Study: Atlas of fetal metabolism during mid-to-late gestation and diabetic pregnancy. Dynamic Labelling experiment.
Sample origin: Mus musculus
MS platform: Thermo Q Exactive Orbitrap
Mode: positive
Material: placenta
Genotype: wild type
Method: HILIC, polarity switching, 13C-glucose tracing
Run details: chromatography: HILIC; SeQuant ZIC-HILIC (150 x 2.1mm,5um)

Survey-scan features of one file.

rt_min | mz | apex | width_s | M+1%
23.08 | 196.1693 | 2.2e4 | 13 | -
23.08 | 256.2264 | 2.0e4 | 10 | -
23.08 | 123.1168 | 2.0e4 | 17 | -
23.08 | 156.1381 | 2.0e4 | 20 | -
23.08 | 111.0806 | 2.0e4 | 27 | -
23.08 | 107.0857 | 2.0e4 | 17 | -
23.08 | 226.1796 | 1.9e4 | 13 | -
23.08 | 197.1280 | 1.8e4 | 13 | -
23.08 | 183.1012 | 1.7e4 | 17 | -
23.08 | 135.1166 | 1.7e4 | 17 | -
23.08 | 168.1380 | 1.6e4 | 13 | -
23.08 | 193.0016 | 1.6e4 | 13 | -
23.08 | 154.1223 | 1.6e4 | 17 | -
23.08 | 209.1536 | 1.5e4 | 17 | -
23.08 | 121.9661 | 1.4e4 | 17 | -
23.08 | 223.1686 | 1.4e4 | 17 | -
23.08 | 152.1067 | 1.3e4 | 10 | -
23.08 | 194.1537 | 1.3e4 | 10 | -
23.08 | 278.2468 | 1.3e4 | 10 | -
23.08 | 169.1220 | 1.3e4 | 17 | -
23.08 | 180.1015 | 1.3e4 | 24 | -
23.08 | 226.2161 | 1.2e4 | 10 | -
23.08 | 183.1377 | 1.2e4 | 24 | -
23.08 | 81.0703 | 1.2e4 | 40 | -
23.08 | 275.1745 | 1.1e4 | 10 | -
23.08 | 191.1789 | 1.0e4 | 17 | -
23.08 | 240.2315 | 9.9e3 | 13 | -
23.08 | 181.1583 | 9.7e3 | 17 | -
23.08 | 171.1012 | 9.5e3 | 20 | -
23.08 | 182.1174 | 9.2e3 | 27 | -
23.08 | 97.1014 | 9.2e3 | 13 | -
23.08 | 214.9834 | 9.0e3 | 13 | -
23.08 | 207.1739 | 9.0e3 | 24 | -
23.08 | 237.1845 | 8.7e3 | 13 | -
23.08 | 236.1640 | 8.5e3 | 10 | -
23.08 | 198.1122 | 7.8e3 | 20 | -
23.08 | 105.0700 | 7.5e3 | 34 | -
23.08 | 244.1901 | 7.5e3 | 10 | -
23.08 | 199.1437 | 7.2e3 | 17 | -
23.08 | 266.9139 | 7.2e3 | 27 | -
23.08 | 230.9158 | 6.7e3 | 20 | -
23.08 | 83.0859 | 6.6e3 | 43 | -
23.08 | 198.1486 | 6.6e3 | 17 | -
23.08 | 221.0165 | 6.4e3 | 13 | -
23.08 | 126.0549 | 6.2e3 | 73 | -
23.08 | 163.0387 | 6.1e3 | 397 | -
23.08 | 138.0911 | 5.5e3 | 69 | -
23.14 | 360.3224 | 4.4e4 | 10 | -
23.14 | 247.1796 | 4.0e4 | 13 | -
23.14 | 172.1692 | 3.8e4 | 13 | -
23.14 | 210.1849 | 3.3e4 | 13 | -
23.14 | 125.0709 | 3.2e4 | 17 | -
23.14 | 327.0769 | 3.0e4 | 13 | -
23.14 | 186.1849 | 3.0e4 | 17 | -
23.14 | 144.1380 | 2.5e4 | 17 | -
23.14 | 220.1690 | 2.2e4 | 10 | -
23.14 | 209.0594 | 1.9e4 | 20 | -
23.14 | 222.1847 | 1.9e4 | 13 | -
23.14 | 284.2938 | 1.8e4 | 10 | -
23.14 | 226.1220 | 1.7e4 | 10 | -
23.14 | 181.1331 | 1.6e4 | 13 | -
23.14 | 151.0863 | 1.2e4 | 20 | -
23.14 | 113.1090 | 1.0e4 | 10 | -
23.19 | 90.0917 | 4.6e4 | 144 | -
23.19 | 122.0964 | 3.6e4 | 17 | -
23.19 | 295.0696 | 3.5e4 | 10 | -
23.19 | 169.1332 | 2.5e4 | 23 | -
23.19 | 112.1080 | 2.1e4 | 14 | -
23.19 | 219.0470 | 1.5e4 | 17 | -
23.25 | 181.1696 | 1.1e4 | 14 | -
23.25 | 112.0508 | 3.7e3 | 41 | -
23.25 | 128.0817 | 3.7e3 | 45 | -
23.31 | 274.2732 | 5.1e4 | 17 | 18
23.31 | 158.0962 | 1.8e4 | 17 | -
23.31 | 112.1081 | 1.7e4 | 38 | -
23.31 | 685.4331 | 1.6e4 | 24 | 45
23.31 | 369.3828 | 1.4e4 | 27 | -
23.31 | 341.3514 | 1.3e4 | 31 | 27
23.31 | 122.0600 | 9.5e3 | 90 | -
23.31 | 286.9276 | 5.5e3 | 34 | -
23.31 | 195.1127 | 4.8e3 | 24 | -
23.36 | 218.2109 | 2.5e4 | 21 | -
23.36 | 313.3203 | 1.6e4 | 31 | -
23.36 | 144.0805 | 8.9e3 | 21 | -
23.36 | 285.2891 | 8.6e3 | 31 | -
23.36 | 662.4980 | 5.6e3 | 27 | -
23.36 | 73.7162 | 4.5e3 | 14 | -
23.36 | 130.0650 | 3.4e3 | 31 | -
23.36 | 169.0969 | 2.5e3 | 121 | -
23.36 | 241.2157 | 2.4e3 | 27 | -
23.42 | 145.0758 | 1.5e4 | 17 | -
23.42 | 127.0502 | 3.2e3 | 217 | -
23.42 | 288.1433 | 2.8e3 | 97 | -
23.42 | 488.4153 | 2.3e3 | 14 | -
23.48 | 154.0529 | 7.4e3 | 62 | -
23.48 | 387.1605 | 6.6e3 | 45 | -
23.48 | 409.1424 | 3.8e3 | 48 | -
23.48 | 207.0171 | 3.5e3 | 76 | -
23.48 | 182.0478 | 2.8e3 | 62 | -
23.48 | 425.1162 | 2.3e3 | 24 | -
23.48 | 361.1450 | 2.2e3 | 27 | -
23.53 | 168.0686 | 4.3e4 | 86 | 7
23.53 | 232.0398 | 1.5e4 | 79 | -
23.53 | 512.5020 | 4.2e3 | 27 | -
23.53 | 139.9876 | 2.4e3 | 73 | -
23.59 | 647.4572 | 7.4e3 | 27 | 60
23.59 | 128.9584 | 6.1e3 | 79 | -
23.59 | 405.1710 | 3.1e3 | 45 | -
23.59 | 160.9666 | 2.3e3 | 52 | -
23.59 | 602.2186 | 2.0e3 | 27 | -
23.65 | 427.1528 | 3.0e3 | 38 | -
23.65 | 285.1799 | 2.2e3 | 100 | -
23.71 | 182.0843 | 4.3e3 | 244 | -
23.71 | 540.5329 | 3.3e3 | 24 | -
23.71 | 131.1258 | 2.5e3 | 73 | -
23.77 | 278.2470 | 2.8e3 | 28 | -
23.77 | 280.1616 | 1.8e3 | 35 | -
23.82 | 413.0117 | 1.1e4 | 69 | 21
23.82 | 266.9138 | 3.1e3 | 103 | -
23.88 | 369.0222 | 5.6e4 | 62 | 19
23.88 | 383.1265 | 1.7e3 | 24 | -
23.94 | 148.0965 | 2.6e3 | 45 | -
23.94 | 299.3047 | 2.3e3 | 66 | -
23.94 | 210.0789 | 2.1e3 | 35 | -
23.99 | 208.9338 | 2.3e3 | 104 | -
23.99 | 287.2209 | 1.9e3 | 49 | -
23.99 | 141.1271 | 1.8e3 | 17 | -
24.05 | 112.1081 | 2.4e4 | 48 | -
24.05 | 218.1018 | 1.9e3 | 31 | -
24.11 | 300.1433 | 2.7e3 | 76 | -
24.11 | 91.0950 | 2.3e3 | 49 | -
24.11 | 233.1894 | 2.1e3 | 21 | -
24.11 | 165.9906 | 2.1e3 | 59 | -
24.11 | 179.1426 | 1.7e3 | 17 | -
24.17 | 264.1586 | 2.5e3 | 69 | -
24.17 | 445.1183 | 2.0e3 | 28 | -
24.17 | 210.1122 | 1.9e3 | 31 | -
24.17 | 126.0661 | 1.9e3 | 31 | -
24.17 | 301.1401 | 1.8e3 | 45 | -
24.17 | 244.2264 | 1.7e3 | 35 | -
24.23 | 242.2834 | 2.4e3 | 17 | -
24.23 | 191.9674 | 2.2e3 | 52 | -
24.23 | 271.1164 | 1.9e3 | 35 | -
24.28 | 482.4030 | 2.4e3 | 24 | -
24.28 | 174.1486 | 2.4e3 | 55 | -
24.34 | 139.0863 | 2.0e3 | 52 | -
24.40 | 112.0988 | 4.4e3 | 93 | -
24.40 | 103.9558 | 2.2e3 | 31 | -
24.46 | 134.0712 | 2.5e3 | 45 | -
24.46 | 530.4062 | 2.1e3 | 35 | -
24.51 | 95.0858 | 6.4e4 | 100 | -
24.51 | 234.0709 | 2.2e3 | 17 | -
24.58 | 128.9473 | 7.3e3 | 66 | -
24.58 | 128.9460 | 4.3e3 | 186 | -
24.63 | 438.3774 | 2.4e3 | 117 | -
24.63 | 181.1583 | 2.3e3 | 62 | -
24.63 | 197.1167 | 2.0e3 | 41 | -
24.69 | 96.0808 | 2.7e3 | 120 | -
24.69 | 140.0701 | 2.4e3 | 38 | -
24.69 | 73.0653 | 2.3e3 | 28 | -
24.69 | 146.9252 | 2.2e3 | 62 | -
24.69 | 90.0553 | 2.0e3 | 28 | -
24.69 | 335.1239 | 1.9e3 | 35 | -
24.69 | 213.0356 | 1.7e3 | 21 | -
24.75 | 112.1082 | 3.2e4 | 73 | -
24.75 | 371.3141 | 2.1e3 | 48 | -
24.81 | 112.1248 | 3.8e3 | 49 | -
24.81 | 252.9965 | 2.3e3 | 38 | -
24.81 | 155.1539 | 2.0e3 | 49 | -
24.81 | 169.0886 | 1.7e3 | 21 | -
24.81 | 132.0652 | 1.7e3 | 28 | -
24.86 | 279.1004 | 2.2e3 | 151 | -
24.92 | 361.0322 | 2.9e3 | 152 | -
24.98 | 388.1952 | 2.2e3 | 24 | -
24.98 | 280.1615 | 2.2e3 | 38 | -
25.04 | 240.1223 | 2.4e3 | 41 | -
25.04 | 199.0960 | 2.4e3 | 100 | -
25.04 | 380.1725 | 2.4e3 | 72 | -
25.04 | 265.1651 | 2.0e3 | 52 | -
25.04 | 121.0647 | 2.0e3 | 48 | -
25.04 | 200.1278 | 1.7e3 | 17 | -
25.09 | 488.4153 | 3.4e3 | 172 | -
25.09 | 101.0712 | 2.4e3 | 162 | -
25.09 | 207.0170 | 2.0e3 | 24 | -
25.20 | 212.0839 | 7.6e3 | 48 | -
25.20 | 482.4035 | 3.0e3 | 79 | -
25.20 | 355.3670 | 3.0e3 | 134 | -
25.20 | 351.4513 | 2.7e3 | 24 | -
25.20 | 396.8473 | 2.5e3 | 107 | -
25.26 | 212.1056 | 7.1e3 | 93 | -
25.32 | 112.1197 | 5.2e3 | 120 | -
25.32 | 112.1205 | 4.8e3 | 20 | -
25.32 | 140.0701 | 2.3e3 | 55 | -
25.32 | 108.0447 | 2.1e3 | 21 | -
25.37 | 128.9476 | 1.1e4 | 124 | -
25.37 | 114.1126 | 2.5e3 | 44 | -
25.37 | 112.0950 | 2.4e3 | 145 | -
25.43 | 112.1253 | 4.6e3 | 27 | -
25.43 | 137.0247 | 2.5e3 | 103 | -
25.43 | 167.1429 | 1.8e3 | 14 | -
25.49 | 112.1083 | 3.4e4 | 69 | -
25.49 | 327.3359 | 3.4e3 | 127 | -
25.49 | 457.4152 | 2.5e3 | 48 | -
25.49 | 197.1168 | 1.9e3 | 34 | -
25.55 | 141.1383 | 3.9e3 | 200 | -
25.55 | 87.0444 | 2.5e3 | 93 | -
25.55 | 551.9679 | 2.5e3 | 148 | -
25.55 | 271.1162 | 2.4e3 | 17 | -
25.55 | 499.4064 | 2.3e3 | 55 | -
25.60 | 526.4294 | 2.7e3 | 128 | -
25.60 | 241.2156 | 2.4e3 | 61 | -
25.60 | 570.4555 | 2.0e3 | 41 | -
25.66 | 128.9583 | 1.2e4 | 68 | -
25.66 | 299.3048 | 3.4e3 | 58 | -
25.66 | 569.9156 | 2.6e3 | 145 | -
25.66 | 225.1843 | 2.6e3 | 76 | -
25.66 | 154.0440 | 2.6e3 | 21 | -
25.66 | 126.0550 | 2.3e3 | 68 | -
25.66 | 115.0504 | 1.8e3 | 41 | -
25.72 | 300.2007 | 3.2e3 | 96 | -
25.72 | 150.1121 | 3.0e3 | 151 | -
25.72 | 445.1183 | 2.7e3 | 120 | -
25.72 | 476.3045 | 2.0e3 | 34 | -
25.72 | 78.9561 | 1.9e3 | 27 | -
25.78 | 529.9232 | 4.0e3 | 220 | -
25.78 | 510.3971 | 3.7e3 | 51 | -
25.78 | 530.4065 | 3.0e3 | 103 | -
25.78 | 112.1295 | 2.7e3 | 55 | -
25.78 | 251.1998 | 2.6e3 | 89 | -
25.78 | 605.3704 | 2.3e3 | 51 | -
25.78 | 213.0356 | 2.0e3 | 27 | -
25.83 | 129.1272 | 2.4e3 | 62 | -
25.83 | 222.1121 | 2.3e3 | 34 | -
25.95 | 230.2471 | 2.1e4 | 38 | 12
25.95 | 249.1843 | 2.4e3 | 117 | -
26.00 | 128.9580 | 1.5e4 | 41 | -
26.00 | 321.0400 | 2.8e3 | 138 | -
26.00 | 130.0319 | 2.7e3 | 227 | -
26.00 | 223.1686 | 2.2e3 | 14 | -
26.06 | 285.1799 | 2.8e3 | 72 | -
26.06 | 177.1270 | 2.7e3 | 24 | -
26.12 | 393.8630 | 3.3e3 | 52 | -
26.12 | 392.2861 | 2.5e3 | 206 | -
26.17 | 112.1082 | 3.9e4 | 103 | -
26.17 | 128.9482 | 1.9e4 | 83 | -
26.17 | 91.0546 | 1.8e4 | 131 | -
26.17 | 262.1429 | 2.9e3 | 76 | -
26.23 | 541.3972 | 3.6e3 | 110 | -
26.23 | 432.2788 | 2.9e3 | 138 | -
26.23 | 110.1046 | 2.3e3 | 17 | -
26.29 | 477.8448 | 3.1e3 | 51 | -
26.29 | 261.1589 | 2.7e3 | 210 | -
26.29 | 438.3772 | 2.5e3 | 48 | -
26.29 | 331.0011 | 2.5e3 | 38 | -
26.29 | 255.2310 | 2.3e3 | 55 | -
26.29 | 252.9964 | 2.1e3 | 76 | -
26.35 | 187.1073 | 3.0e3 | 152 | -
26.35 | 279.1005 | 2.9e3 | 21 | -
26.35 | 103.9559 | 2.2e3 | 55 | -
26.35 | 141.0656 | 2.1e3 | 28 | -
26.41 | 291.1694 | 3.4e3 | 268 | -
26.41 | 482.4039 | 2.9e3 | 24 | -
26.41 | 271.2259 | 2.4e3 | 72 | -
26.41 | 382.8775 | 2.3e3 | 24 | -
26.46 | 244.1901 | 2.4e3 | 93 | -
26.46 | 243.1482 | 2.2e3 | 52 | -
26.46 | 126.0660 | 2.2e3 | 55 | -
26.52 | 126.1024 | 2.7e3 | 127 | -
26.58 | 234.9112 | 3.6e3 | 62 | -
26.58 | 225.1228 | 3.0e3 | 207 | -
26.58 | 351.4516 | 2.3e3 | 17 | -
26.63 | 202.2160 | 7.9e3 | 35 | -
26.63 | 96.0808 | 3.2e3 | 34 | -
26.63 | 154.0440 | 3.1e3 | 48 | -
26.63 | 168.9422 | 3.0e3 | 55 | -
26.63 | 120.0653 | 2.9e3 | 38 | -
26.63 | 121.0283 | 2.9e3 | 234 | -
26.63 | 223.1687 | 2.4e3 | 52 | -
26.63 | 169.0886 | 2.4e3 | 83 | -
26.63 | 132.0765 | 2.0e3 | 24 | -
26.69 | 954.6817 | 3.6e3 | 120 | -
26.69 | 88.0219 | 2.8e3 | 196 | -
26.75 | 932.7000 | 2.9e3 | 55 | -
26.75 | 396.8475 | 2.4e3 | 31 | -
26.80 | 112.0509 | 3.4e3 | 123 | -
26.80 | 552.3884 | 3.3e3 | 144 | -
26.80 | 194.0977 | 3.3e3 | 168 | -
26.86 | 90.0917 | 4.3e4 | 165 | 6
26.86 | 304.2990 | 4.6e3 | 31 | -
26.86 | 181.0968 | 2.9e3 | 48 | -
26.86 | 249.1843 | 2.9e3 | 38 | -
26.86 | 434.3336 | 2.6e3 | 31 | -
26.92 | 212.0841 | 9.2e3 | 138 | -
26.92 | 112.0991 | 5.4e3 | 106 | -
26.92 | 179.1062 | 2.2e3 | 34 | -
26.98 | 128.9485 | 2.9e4 | 62 | -
26.98 | 990.7553 | 2.2e3 | 24 | -
27.04 | 463.9523 | 2.9e3 | 31 | -
27.04 | 240.1701 | 2.8e3 | 24 | -
27.04 | 113.1113 | 2.7e3 | 207 | -
27.04 | 336.1794 | 2.1e3 | 24 | -
27.09 | 112.1254 | 5.4e3 | 72 | -
27.09 | 97.0400 | 3.2e3 | 182 | -
27.09 | 300.2008 | 2.6e3 | 55 | -
27.09 | 388.1954 | 2.3e3 | 21 | -
27.21 | 634.8184 | 3.3e3 | 31 | -
27.21 | 526.4296 | 2.5e3 | 65 | -
27.21 | 258.2420 | 2.5e3 | 31 | -
27.21 | 112.1287 | 2.4e3 | 28 | -
27.26 | 625.7841 | 4.0e3 | 24 | -
27.26 | 165.0907 | 2.6e3 | 79 | -
27.26 | 138.0908 | 2.6e3 | 24 | -
27.32 | 361.0319 | 2.2e3 | 31 | -
27.38 | 128.9613 | 8.0e3 | 38 | -
27.38 | 101.0712 | 3.0e3 | 51 | -
27.38 | 537.1640 | 2.9e3 | 27 | -
27.44 | 234.9119 | 5.8e3 | 24 | -
27.44 | 950.7367 | 2.2e3 | 31 | -
27.44 | 73.0653 | 2.1e3 | 31 | -
27.55 | 128.9490 | 3.3e4 | 31 | -
27.55 | 552.3883 | 2.5e3 | 24 | -
27.55 | 544.8195 | 2.5e3 | 31 | -
27.55 | 223.1687 | 2.3e3 | 14 | -
27.55 | 234.0891 | 2.2e3 | 24 | -
27.60 | 475.8240 | 3.9e3 | 93 | -
27.60 | 133.0858 | 3.2e3 | 241 | -
27.60 | 612.7884 | 3.2e3 | 38 | -
27.60 | 179.1063 | 2.6e3 | 14 | -
27.60 | 112.0946 | 2.5e3 | 38 | -
27.66 | 168.9424 | 4.1e3 | 34 | -
27.66 | 350.8339 | 4.1e3 | 41 | -
27.66 | 530.4066 | 3.3e3 | 41 | -
27.66 | 930.6570 | 2.9e3 | 48 | -
27.66 | 352.8309 | 2.6e3 | 17 | -
27.66 | 133.1007 | 2.6e3 | 24 | -
27.72 | 456.7978 | 2.7e3 | 44 | -
